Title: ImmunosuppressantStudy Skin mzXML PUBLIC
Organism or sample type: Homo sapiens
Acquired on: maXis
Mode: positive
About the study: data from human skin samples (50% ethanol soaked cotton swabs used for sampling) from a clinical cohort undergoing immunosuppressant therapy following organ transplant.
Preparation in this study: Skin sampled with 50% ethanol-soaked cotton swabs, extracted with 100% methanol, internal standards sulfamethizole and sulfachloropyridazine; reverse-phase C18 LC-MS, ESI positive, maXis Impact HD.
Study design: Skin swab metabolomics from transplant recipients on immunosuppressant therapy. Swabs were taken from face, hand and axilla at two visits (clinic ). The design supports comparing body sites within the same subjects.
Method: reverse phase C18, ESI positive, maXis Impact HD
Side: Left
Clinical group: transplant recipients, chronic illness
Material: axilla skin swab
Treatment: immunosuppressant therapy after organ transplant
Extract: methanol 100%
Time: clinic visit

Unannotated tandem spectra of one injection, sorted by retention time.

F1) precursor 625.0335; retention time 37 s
[
Peak: 331.953 / 3
Peak: 393.970 / 3
Peak: 413.976 / 3
Peak: 455.985 / 5
Peak: 475.993 / 5
Peak: 477.989 / 6
Peak: 540.006 / 16
Peak: 541.006 / 4
Peak: 558.014 / 6
Peak: 622.029 / 100
Peak: 623.031 / 34
]

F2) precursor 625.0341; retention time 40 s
[
Peak: 331.954 / 3
Peak: 351.958 / 4
Peak: 393.969 / 5
Peak: 413.977 / 4
Peak: 415.973 / 3
Peak: 455.988 / 4
Peak: 475.993 / 4
Peak: 477.988 / 8
Peak: 540.005 / 16
Peak: 541.008 / 5
Peak: 558.015 / 8
Peak: 622.028 / 100
Peak: 623.030 / 37
]

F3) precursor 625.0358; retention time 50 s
[
Peak: 393.971 / 4
Peak: 455.986 / 3
Peak: 475.996 / 5
Peak: 477.989 / 8
Peak: 540.006 / 16
Peak: 541.008 / 5
Peak: 558.016 / 7
Peak: 622.028 / 100
Peak: 623.031 / 34
]

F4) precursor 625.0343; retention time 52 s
[
Peak: 331.953 / 4
Peak: 393.969 / 6
Peak: 413.976 / 4
Peak: 415.970 / 4
Peak: 455.987 / 4
Peak: 475.992 / 5
Peak: 477.987 / 6
Peak: 540.005 / 15
Peak: 541.006 / 5
Peak: 558.016 / 7
Peak: 622.029 / 100
Peak: 623.031 / 31
]

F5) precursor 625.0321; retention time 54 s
[
Peak: 331.955 / 3
Peak: 393.970 / 6
Peak: 413.978 / 4
Peak: 415.970 / 4
Peak: 455.988 / 4
Peak: 475.993 / 5
Peak: 477.989 / 7
Peak: 540.005 / 16
Peak: 541.008 / 5
Peak: 558.016 / 6
Peak: 622.028 / 100
Peak: 623.031 / 46
]

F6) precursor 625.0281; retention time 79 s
[
Peak: 393.971 / 5
Peak: 413.977 / 3
Peak: 415.972 / 3
Peak: 455.987 / 4
Peak: 475.994 / 4
Peak: 477.988 / 7
Peak: 540.006 / 16
Peak: 541.009 / 4
Peak: 558.015 / 6
Peak: 622.028 / 100
Peak: 623.032 / 34
]

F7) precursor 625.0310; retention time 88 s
[
Peak: 393.972 / 5
Peak: 455.987 / 5
Peak: 475.994 / 4
Peak: 477.988 / 9
Peak: 540.006 / 16
Peak: 541.009 / 4
Peak: 558.015 / 6
Peak: 622.029 / 100
Peak: 623.030 / 38
]

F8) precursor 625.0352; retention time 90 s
[
Peak: 331.954 / 3
Peak: 393.971 / 7
Peak: 415.971 / 3
Peak: 455.988 / 4
Peak: 475.992 / 4
Peak: 477.988 / 8
Peak: 540.006 / 21
Peak: 541.008 / 6
Peak: 558.015 / 7
Peak: 622.028 / 100
Peak: 623.030 / 36
]

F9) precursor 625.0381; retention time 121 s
[
Peak: 289.944 / 3
Peak: 331.952 / 3
Peak: 393.970 / 5
Peak: 413.977 / 3
Peak: 455.990 / 4
Peak: 475.992 / 5
Peak: 477.989 / 7
Peak: 540.006 / 16
Peak: 541.008 / 5
Peak: 558.018 / 5
Peak: 622.028 / 100
Peak: 623.031 / 37
]

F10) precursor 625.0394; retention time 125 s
[
Peak: 331.952 / 5
Peak: 393.970 / 5
Peak: 455.988 / 4
Peak: 475.996 / 4
Peak: 477.989 / 7
Peak: 540.006 / 14
Peak: 541.005 / 5
Peak: 558.014 / 6
Peak: 622.029 / 100
Peak: 623.032 / 34
]

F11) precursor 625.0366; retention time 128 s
[
Peak: 331.953 / 3
Peak: 393.971 / 4
Peak: 455.986 / 4
Peak: 475.993 / 3
Peak: 477.989 / 6
Peak: 540.005 / 14
Peak: 541.008 / 4
Peak: 558.015 / 5
Peak: 622.028 / 100
Peak: 623.030 / 36
]

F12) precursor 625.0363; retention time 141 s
[
Peak: 393.970 / 4
Peak: 455.987 / 4
Peak: 475.993 / 4
Peak: 477.988 / 8
Peak: 540.005 / 19
Peak: 541.008 / 5
Peak: 558.016 / 8
Peak: 622.028 / 100
Peak: 623.031 / 38
]

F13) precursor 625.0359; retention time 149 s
[
Peak: 393.970 / 5
Peak: 413.976 / 3
Peak: 455.989 / 4
Peak: 475.992 / 6
Peak: 477.990 / 8
Peak: 540.007 / 18
Peak: 541.007 / 5
Peak: 558.013 / 5
Peak: 622.028 / 100
Peak: 623.030 / 32
]

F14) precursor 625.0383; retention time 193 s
[
Peak: 331.954 / 4
Peak: 393.970 / 4
Peak: 413.974 / 4
Peak: 415.973 / 3
Peak: 455.988 / 4
Peak: 475.995 / 4
Peak: 477.990 / 7
Peak: 540.005 / 17
Peak: 541.008 / 5
Peak: 558.016 / 4
Peak: 622.029 / 100
Peak: 623.031 / 38
]

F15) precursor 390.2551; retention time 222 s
[
Peak: 111.050 / 42
Peak: 226.914 / 29
Peak: 233.073 / 28
Peak: 262.939 / 35
Peak: 388.240 / 24
Peak: 390.255 / 100
]

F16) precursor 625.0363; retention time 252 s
[
Peak: 331.956 / 3
Peak: 393.969 / 5
Peak: 413.975 / 4
Peak: 415.973 / 3
Peak: 475.995 / 4
Peak: 477.988 / 6
Peak: 540.005 / 15
Peak: 541.008 / 5
Peak: 558.016 / 5
Peak: 622.028 / 100
Peak: 623.031 / 32
]

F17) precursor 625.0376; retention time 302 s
[
Peak: 331.952 / 3
Peak: 351.963 / 3
Peak: 393.970 / 4
Peak: 413.979 / 3
Peak: 475.993 / 3
Peak: 477.989 / 7
Peak: 540.005 / 19
Peak: 541.007 / 6
Peak: 558.015 / 7
Peak: 622.028 / 100
Peak: 623.031 / 34
]

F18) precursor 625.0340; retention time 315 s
[
Peak: 289.945 / 3
Peak: 331.954 / 4
Peak: 393.970 / 5
Peak: 415.970 / 3
Peak: 455.988 / 4
Peak: 475.995 / 5
Peak: 477.990 / 11
Peak: 540.006 / 16
Peak: 541.009 / 4
Peak: 558.016 / 7
Peak: 559.023 / 3
Peak: 622.029 / 100
Peak: 623.031 / 41
]

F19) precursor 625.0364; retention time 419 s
[
Peak: 269.939 / 5
Peak: 289.942 / 3
Peak: 331.955 / 6
Peak: 393.970 / 8
Peak: 413.977 / 3
Peak: 415.976 / 4
Peak: 455.988 / 4
Peak: 475.996 / 9
Peak: 477.986 / 11
Peak: 478.994 / 3
Peak: 540.006 / 18
Peak: 541.008 / 9
Peak: 558.019 / 6
Peak: 559.023 / 5
Peak: 622.028 / 100
Peak: 623.031 / 40
]

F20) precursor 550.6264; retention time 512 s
[
Peak: 121.062 / 9
Peak: 139.038 / 9
Peak: 155.067 / 10
Peak: 177.120 / 5
Peak: 198.863 / 8
Peak: 209.080 / 7
Peak: 298.338 / 11
Peak: 311.112 / 7
Peak: 312.219 / 9
Peak: 363.145 / 7
Peak: 439.262 / 8
Peak: 547.428 / 7
Peak: 550.626 / 100
]

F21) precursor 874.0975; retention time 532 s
[
Peak: 117.094 / 19
Peak: 123.043 / 9
Peak: 131.089 / 9
Peak: 173.114 / 9
Peak: 175.133 / 13
Peak: 186.124 / 19
Peak: 197.095 / 9
Peak: 233.175 / 13
Peak: 237.117 / 9
Peak: 241.192 / 10
Peak: 265.191 / 10
Peak: 301.701 / 10
Peak: 309.288 / 9
Peak: 311.291 / 9
Peak: 448.296 / 9
Peak: 476.329 / 10
Peak: 487.384 / 9
Peak: 505.344 / 14
Peak: 531.477 / 9
Peak: 545.364 / 10
Peak: 560.496 / 9
Peak: 563.375 / 13
Peak: 679.459 / 11
Peak: 692.661 / 11
Peak: 750.644 / 9
Peak: 777.545 / 14
Peak: 844.601 / 10
Peak: 874.102 / 100
]

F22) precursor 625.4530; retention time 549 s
[
Peak: 101.102 / 5
Peak: 115.080 / 6
Peak: 175.135 / 11
Peak: 197.065 / 5
Peak: 204.974 / 5
Peak: 207.957 / 5
Peak: 209.122 / 7
Peak: 243.943 / 6
Peak: 307.156 / 7
Peak: 311.945 / 5
Peak: 351.013 / 5
Peak: 352.947 / 5
Peak: 371.241 / 5
Peak: 393.967 / 9
Peak: 398.961 / 6
Peak: 409.264 / 5
Peak: 455.984 / 5
Peak: 477.987 / 11
Peak: 478.986 / 5
Peak: 538.034 / 6
Peak: 540.008 / 15
Peak: 540.934 / 6
Peak: 558.019 / 14
Peak: 565.311 / 5
Peak: 585.035 / 5
Peak: 603.036 / 5
Peak: 622.028 / 100
Peak: 623.030 / 42
]

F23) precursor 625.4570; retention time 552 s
[
Peak: 99.077 / 7
Peak: 109.101 / 10
Peak: 117.093 / 11
Peak: 175.133 / 16
Peak: 193.093 / 8
Peak: 223.092 / 10
Peak: 268.934 / 8
Peak: 288.991 / 8
Peak: 351.965 / 11
Peak: 352.941 / 9
Peak: 357.144 / 9
Peak: 367.204 / 8
Peak: 394.968 / 10
Peak: 413.977 / 11
Peak: 429.794 / 8
Peak: 447.287 / 10
Peak: 455.984 / 11
Peak: 475.990 / 17
Peak: 540.003 / 20
Peak: 541.008 / 9
Peak: 545.368 / 7
Peak: 552.360 / 7
Peak: 612.409 / 11
Peak: 621.420 / 7
Peak: 622.027 / 100
Peak: 622.424 / 10
Peak: 623.030 / 34
Peak: 623.955 / 8
]

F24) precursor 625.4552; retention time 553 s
[
Peak: 123.044 / 8
Peak: 152.150 / 4
Peak: 186.964 / 5
Peak: 205.086 / 6
Peak: 206.086 / 5
Peak: 209.079 / 5
Peak: 233.175 / 5
Peak: 279.087 / 5
Peak: 295.896 / 5
Peak: 301.142 / 4
Peak: 309.956 / 5
Peak: 331.208 / 5
Peak: 363.176 / 5
Peak: 371.249 / 6
Peak: 379.011 / 4
Peak: 439.150 / 4
Peak: 455.985 / 5
Peak: 457.983 / 6
Peak: 475.993 / 8
Peak: 477.985 / 13
Peak: 478.983 / 5
Peak: 524.339 / 5
Peak: 536.414 / 5
Peak: 540.007 / 11
Peak: 542.001 / 5
Peak: 558.016 / 6
Peak: 622.029 / 100
Peak: 623.031 / 33
]

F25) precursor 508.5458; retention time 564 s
[
Peak: 82.979 / 8
Peak: 88.075 / 7
Peak: 121.104 / 7
Peak: 153.053 / 7
Peak: 162.050 / 7
Peak: 163.074 / 8
Peak: 191.172 / 8
Peak: 203.104 / 12
Peak: 207.138 / 6
Peak: 213.013 / 8
Peak: 256.268 / 12
Peak: 263.081 / 6
Peak: 281.100 / 6
Peak: 283.285 / 7
Peak: 287.178 / 5
Peak: 327.229 / 5
Peak: 349.191 / 8
Peak: 391.210 / 6
Peak: 429.315 / 7
Peak: 469.347 / 7
Peak: 469.404 / 8
Peak: 471.344 / 9
Peak: 506.354 / 8
Peak: 508.546 / 100
]
